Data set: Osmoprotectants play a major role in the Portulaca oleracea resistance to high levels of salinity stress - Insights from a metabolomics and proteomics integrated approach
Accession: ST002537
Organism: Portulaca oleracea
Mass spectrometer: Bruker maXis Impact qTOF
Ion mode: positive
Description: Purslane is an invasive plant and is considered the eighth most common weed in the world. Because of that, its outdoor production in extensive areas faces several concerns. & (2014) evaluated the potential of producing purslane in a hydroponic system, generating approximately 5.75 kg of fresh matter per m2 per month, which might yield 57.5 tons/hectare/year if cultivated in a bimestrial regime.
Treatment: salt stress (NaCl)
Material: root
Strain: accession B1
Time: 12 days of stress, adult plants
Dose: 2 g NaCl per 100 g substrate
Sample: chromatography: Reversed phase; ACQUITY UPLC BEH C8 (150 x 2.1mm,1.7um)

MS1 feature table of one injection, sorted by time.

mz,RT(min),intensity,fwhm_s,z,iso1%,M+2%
642.583,7.74,1.1e3,14,-,-,-
509.850,7.74,8.9e2,9,-,-,-
468.390,7.74,7.9e2,15,-,-,-
647.537,7.74,7.4e2,5,-,-,-
874.970,7.74,7.3e2,3,-,-,-
550.628,7.74,7.3e2,9,-,-,-
833.238,7.74,7.2e2,5,-,-,-
438.380,7.75,8.1e2,3,-,-,-
407.367,7.75,7.8e2,7,-,-,-
377.327,7.75,7.6e2,8,-,-,-
778.568,7.75,7.6e2,7,-,-,-
378.901,7.76,1.0e3,3,-,-,-
647.459,7.77,1.2e3,14,-,-,-
354.285,7.77,1.1e3,5,-,-,-
344.228,7.77,9.8e2,5,-,-,-
359.316,7.78,9.2e2,12,-,-,-
758.552,7.78,8.5e2,9,-,-,-
330.844,7.78,7.5e2,4,-,-,-
423.457,7.78,8.4e2,8,-,-,-
315.156,7.79,9.8e2,9,-,-,-
1013.226,7.79,7.8e2,7,-,-,-
299.873,7.80,1.1e3,10,-,-,-
838.597,7.80,9.6e2,19,-,-,-
875.302,7.80,7.8e2,5,-,-,-
458.262,7.80,7.6e2,7,-,-,-
300.929,7.81,8.2e2,6,-,-,-
855.620,7.81,8.1e2,6,-,-,-
300.895,7.82,1.1e3,17,-,-,-
345.137,7.82,9.4e2,11,-,-,-
720.190,7.83,1.0e3,14,-,-,-
839.100,7.83,8.4e2,4,-,-,-
896.641,7.83,1.1e3,16,-,-,-
573.488,7.83,8.3e2,9,-,-,-
550.627,7.84,8.4e2,7,-,-,-
430.894,7.85,9.1e2,4,-,-,-
549.408,7.85,8.6e2,24,-,-,-
700.509,7.85,8.3e2,3,-,-,-
955.184,7.85,7.9e2,6,2,89,-
453.785,7.86,1.3e3,11,-,-,-
513.842,7.86,1.2e3,4,-,-,-
